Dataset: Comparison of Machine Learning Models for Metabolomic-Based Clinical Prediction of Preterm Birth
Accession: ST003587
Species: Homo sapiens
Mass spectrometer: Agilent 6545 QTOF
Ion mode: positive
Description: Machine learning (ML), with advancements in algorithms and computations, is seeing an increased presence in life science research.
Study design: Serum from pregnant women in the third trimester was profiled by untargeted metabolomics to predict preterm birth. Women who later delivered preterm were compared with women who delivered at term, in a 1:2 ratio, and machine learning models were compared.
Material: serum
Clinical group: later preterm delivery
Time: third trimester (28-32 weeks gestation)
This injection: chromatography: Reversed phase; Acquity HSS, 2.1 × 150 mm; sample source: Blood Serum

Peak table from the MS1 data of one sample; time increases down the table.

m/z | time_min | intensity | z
157.083 | 0.60 | 1.0e3 | -
66.019 | 0.74 | 1.0e3 | -
73.532 | 0.75 | 3.8e3 | -
168.025 | 0.75 | 1.2e3 | -
74.032 | 0.75 | 8.8e2 | -
74.531 | 0.75 | 7.0e2 | -
91.014 | 0.75 | 2.2e3 | -
126.999 | 0.75 | 1.7e3 | -
68.982 | 0.75 | 9.0e2 | -
223.988 | 0.76 | 5.6e2 | -
130.086 | 0.77 | 2.2e3 | -
133.097 | 0.77 | 1.4e3 | -
116.070 | 0.77 | 1.2e3 | -
309.165 | 0.77 | 1.1e3 | -
295.149 | 0.77 | 8.5e2 | -
204.956 | 0.78 | 9.5e2 | -
156.077 | 0.78 | 8.9e2 | -
310.187 | 0.78 | 7.8e2 | -
288.921 | 0.78 | 1.1e3 | -
243.940 | 0.78 | 8.0e2 | -
220.934 | 0.78 | 6.7e2 | -
340.931 | 0.78 | 5.4e2 | -
272.943 | 0.79 | 1.3e3 | -
189.160 | 0.79 | 2.1e3 | -
408.918 | 0.79 | 5.6e2 | -
169.094 | 0.80 | 1.3e3 | -
212.040 | 0.80 | 7.2e2 | -
177.061 | 0.81 | 1.2e3 | -
287.070 | 0.81 | 6.3e2 | -
608.873 | 0.81 | 5.7e2 | -
327.050 | 0.82 | 1.9e3 | -
259.064 | 0.82 | 7.0e2 | -
310.912 | 0.82 | 6.5e2 | -
676.858 | 0.82 | 5.5e2 | -
106.951 | 0.82 | 5.4e2 | -
974.810 | 0.82 | 2.2e3 | -
668.868 | 0.82 | 1.2e3 | -
804.842 | 0.82 | 1.0e3 | -
872.829 | 0.82 | 7.3e2 | -
242.925 | 0.83 | 4.1e3 | -
906.823 | 0.83 | 4.0e3 | 1
378.899 | 0.83 | 1.2e3 | -
736.855 | 0.83 | 1.2e3 | -
446.886 | 0.83 | 1.2e3 | -
600.880 | 0.83 | 7.7e2 | -
582.860 | 0.83 | 6.4e2 | -
940.816 | 0.83 | 5.7e2 | -
448.178 | 0.83 | 1.9e3 | -
364.052 | 0.83 | 9.1e2 | -
221.018 | 0.84 | 3.8e3 | -
484.053 | 0.84 | 3.8e3 | 1
624.846 | 0.84 | 2.2e3 | -
552.040 | 0.84 | 1.1e3 | -
198.974 | 0.84 | 6.2e2 | -
620.027 | 0.84 | 6.2e2 | -
420.884 | 0.84 | 4.0e3 | -
352.896 | 0.84 | 3.6e3 | -
488.870 | 0.84 | 2.7e3 | -
556.858 | 0.84 | 2.3e3 | -
422.881 | 0.84 | 1.2e3 | -
354.894 | 0.84 | 8.9e2 | -
553.166 | 0.84 | 6.6e2 | -
410.855 | 0.85 | 1.5e3 | -
284.909 | 0.85 | 1.1e3 | -
232.896 | 0.85 | 1.1e3 | -
412.851 | 0.85 | 1.1e3 | -
478.842 | 0.85 | 9.6e2 | -
546.828 | 0.85 | 9.1e2 | -
342.868 | 0.85 | 8.8e2 | -
274.880 | 0.85 | 7.8e2 | -
344.864 | 0.85 | 6.5e2 | -
276.877 | 0.85 | 5.5e2 | -
400.825 | 0.86 | 7.8e2 | -
402.823 | 0.86 | 6.5e2 | -
317.157 | 0.87 | 3.9e3 | 1
392.794 | 0.87 | 6.1e2 | -
206.894 | 0.88 | 2.1e3 | -
406.036 | 0.88 | 6.7e2 | -
208.890 | 0.88 | 1.2e3 | -
264.851 | 0.88 | 7.8e2 | -
184.094 | 0.89 | 3.2e3 | -
266.849 | 0.89 | 7.4e2 | -
383.115 | 0.90 | 1.5e3 | -
114.091 | 0.90 | 1.2e3 | -
219.026 | 0.90 | 1.2e3 | -
193.155 | 0.91 | 3.6e3 | -
151.144 | 0.91 | 2.4e3 | -
90.091 | 0.91 | 2.0e3 | -
189.134 | 0.91 | 1.2e3 | -
430.695 | 0.91 | 1.2e3 | -
432.692 | 0.91 | 1.0e3 | -
333.177 | 0.91 | 9.6e2 | -
76.076 | 0.91 | 8.4e2 | -
370.740 | 0.91 | 7.5e2 | -
98.058 | 0.91 | 6.7e2 | -
488.654 | 0.91 | 5.6e2 | -
129.102 | 0.91 | 5.5e2 | -
196.865 | 0.91 | 1.9e3 | -
177.134 | 0.91 | 1.7e3 | -
372.736 | 0.91 | 1.4e3 | -
314.778 | 0.91 | 1.4e3 | -
374.733 | 0.91 | 1.2e3 | -
82.945 | 0.91 | 1.1e3 | -
173.114 | 0.91 | 9.8e2 | -
312.781 | 0.91 | 9.2e2 | -
318.968 | 0.91 | 9.0e2 | -
96.922 | 0.91 | 7.8e2 | -
490.651 | 0.91 | 7.0e2 | -
376.730 | 0.91 | 5.4e2 | -
316.775 | 0.92 | 8.8e2 | -
80.948 | 0.93 | 3.4e3 | -
256.820 | 0.93 | 2.9e3 | -
198.862 | 0.93 | 1.5e3 | -
258.817 | 0.93 | 1.3e3 | -
398.005 | 0.93 | 7.8e2 | -
200.859 | 0.93 | 6.2e2 | -
376.927 | 0.93 | 5.7e2 | -
494.841 | 0.93 | 5.7e2 | -
254.823 | 0.93 | 2.1e3 | -
396.008 | 0.93 | 1.2e3 | -
197.102 | 0.93 | 7.2e2 | -
320.965 | 0.93 | 6.4e2 | -
147.119 | 0.93 | 6.0e2 | -
219.170 | 0.94 | 1.0e3 | -
94.065 | 0.94 | 7.6e2 | -
261.011 | 0.95 | 9.0e2 | -
453.966 | 0.95 | 6.8e2 | -
214.141 | 0.95 | 3.1e3 | -
271.214 | 0.95 | 2.2e3 | -
145.105 | 0.95 | 1.6e3 | -
153.102 | 0.95 | 9.1e2 | -
273.211 | 0.95 | 7.3e2 | -
209.185 | 0.95 | 5.5e2 | -
143.117 | 0.96 | 1.7e3 | -
276.216 | 0.96 | 1.2e3 | -
116.107 | 0.96 | 1.0e3 | -
208.154 | 0.96 | 9.2e2 | -
139.058 | 0.96 | 7.5e2 | -
365.300 | 0.96 | 6.8e2 | -
251.196 | 0.96 | 6.5e2 | -
455.963 | 0.96 | 6.1e2 | -
162.050 | 0.96 | 5.5e2 | -
154.085 | 0.96 | 3.4e3 | -
158.154 | 0.96 | 1.7e3 | -
102.127 | 0.96 | 1.3e3 | -
74.097 | 0.96 | 1.1e3 | -
270.957 | 0.96 | 8.9e2 | -
215.175 | 0.96 | 6.0e2 | -
172.133 | 0.96 | 5.4e2 | -
340.046 | 0.97 | 1.7e3 | -
176.128 | 0.97 | 1.2e3 | -
123.092 | 0.97 | 1.1e3 | -
215.139 | 0.97 | 1.0e3 | -
175.119 | 0.97 | 1.0e3 | -
102.091 | 0.97 | 6.3e2 | -
156.138 | 0.97 | 5.8e2 | -
180.101 | 0.98 | 2.1e3 | 1
241.154 | 0.98 | 1.9e3 | 1
159.028 | 0.98 | 8.1e2 | -
230.063 | 0.98 | 7.0e2 | -
537.193 | 0.98 | 6.9e2 | -
227.125 | 0.98 | 3.4e3 | 1
169.058 | 0.98 | 1.0e3 | -
178.085 | 0.98 | 7.3e2 | -
174.122 | 0.98 | 6.6e2 | -
208.094 | 0.98 | 6.1e2 | -
110.071 | 0.98 | 6.0e2 | -
302.128 | 0.98 | 5.4e2 | -
178.107 | 0.99 | 1.2e3 | -
172.040 | 0.99 | 6.9e2 | -
213.123 | 0.99 | 1.8e3 | -
60.055 | 0.99 | 1.8e3 | -
317.157 | 0.99 | 1.8e3 | -
365.104 | 0.99 | 8.7e2 | -
179.004 | 0.99 | 6.8e2 | -
147.076 | 1.00 | 2.1e3 | -
160.037 | 1.00 | 3.5e3 | 1
155.082 | 1.00 | 9.3e2 | -
184.073 | 1.00 | 5.5e2 | -
152.070 | 1.01 | 7.5e2 | -
320.157 | 1.01 | 7.2e2 | -
174.014 | 1.01 | 6.2e2 | -
160.097 | 1.01 | 1.6e3 | -
120.065 | 1.01 | 1.3e3 | -
240.084 | 1.01 | 1.1e3 | -
204.124 | 1.01 | 9.4e2 | -
224.089 | 1.01 | 6.1e2 | -
146.092 | 1.02 | 1.0e3 | -
209.089 | 1.02 | 6.8e2 | -
225.123 | 1.02 | 6.1e2 | -
224.127 | 1.02 | 5.7e2 | -
150.058 | 1.03 | 1.8e3 | -
182.081 | 1.03 | 1.8e3 | -
188.128 | 1.03 | 1.1e3 | -
142.047 | 1.03 | 1.1e3 | -
190.107 | 1.03 | 9.0e2 | -
131.053 | 1.03 | 5.7e2 | -
200.090 | 1.03 | 9.1e2 | -
70.065 | 1.03 | 9.1e2 | -
220.118 | 1.03 | 8.3e2 | -
